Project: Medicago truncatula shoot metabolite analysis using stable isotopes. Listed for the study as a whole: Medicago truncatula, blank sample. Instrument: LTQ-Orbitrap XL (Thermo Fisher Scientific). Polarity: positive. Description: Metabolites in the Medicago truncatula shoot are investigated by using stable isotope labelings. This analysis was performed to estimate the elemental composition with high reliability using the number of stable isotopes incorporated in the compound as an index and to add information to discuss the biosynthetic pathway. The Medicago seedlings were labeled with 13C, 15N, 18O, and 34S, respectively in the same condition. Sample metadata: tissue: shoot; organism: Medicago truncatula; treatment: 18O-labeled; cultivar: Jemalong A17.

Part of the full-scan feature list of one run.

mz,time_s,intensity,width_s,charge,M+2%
516.302,1480,1.6e5,11,-,-
339.202,1480,1.5e5,9,-,-
282.097,1480,1.1e5,11,-,-
434.202,1480,1.1e5,9,-,-
707.330,1480,1.0e5,9,-,-
1427.659,1480,9.9e4,11,-,-
295.102,1480,9.5e4,13,-,-
608.201,1482,1.3e5,9,-,-
247.108,1482,1.3e5,11,-,-
218.566,1482,1.1e5,9,-,-
368.192,1484,1.7e5,8,-,-
720.290,1484,1.1e5,11,1,100
370.196,1484,9.3e4,8,-,-
569.153,1486,3.6e5,9,-,-
480.258,1486,3.3e5,11,1,-
175.148,1486,3.1e5,11,-,-
478.254,1486,2.9e5,11,1,-
574.296,1486,2.2e5,9,-,-
557.269,1486,2.0e5,9,-,-
572.292,1486,1.9e5,9,-,-
555.265,1486,1.7e5,9,-,-
567.148,1486,1.7e5,11,-,-
751.331,1486,1.5e5,9,1,81
485.213,1486,1.4e5,11,-,-
411.211,1486,1.4e5,9,-,-
483.209,1486,1.3e5,11,-,-
355.149,1486,9.3e4,9,-,-
1123.579,1488,5.9e5,11,1,41
1129.592,1490,4.9e5,11,1,46
1127.588,1490,2.9e5,11,1,-
1121.574,1490,1.4e5,15,1,-
447.093,1490,1.1e5,11,-,-
513.126,1490,9.4e4,8,-,-
719.278,1492,6.2e5,11,2,-
449.097,1492,4.7e5,11,1,36
1399.602,1492,4.6e5,11,1,32
1267.560,1492,4.1e5,11,1,26
726.293,1492,2.9e5,11,2,-
1135.518,1492,2.6e5,11,1,-
725.291,1492,2.3e5,8,2,-
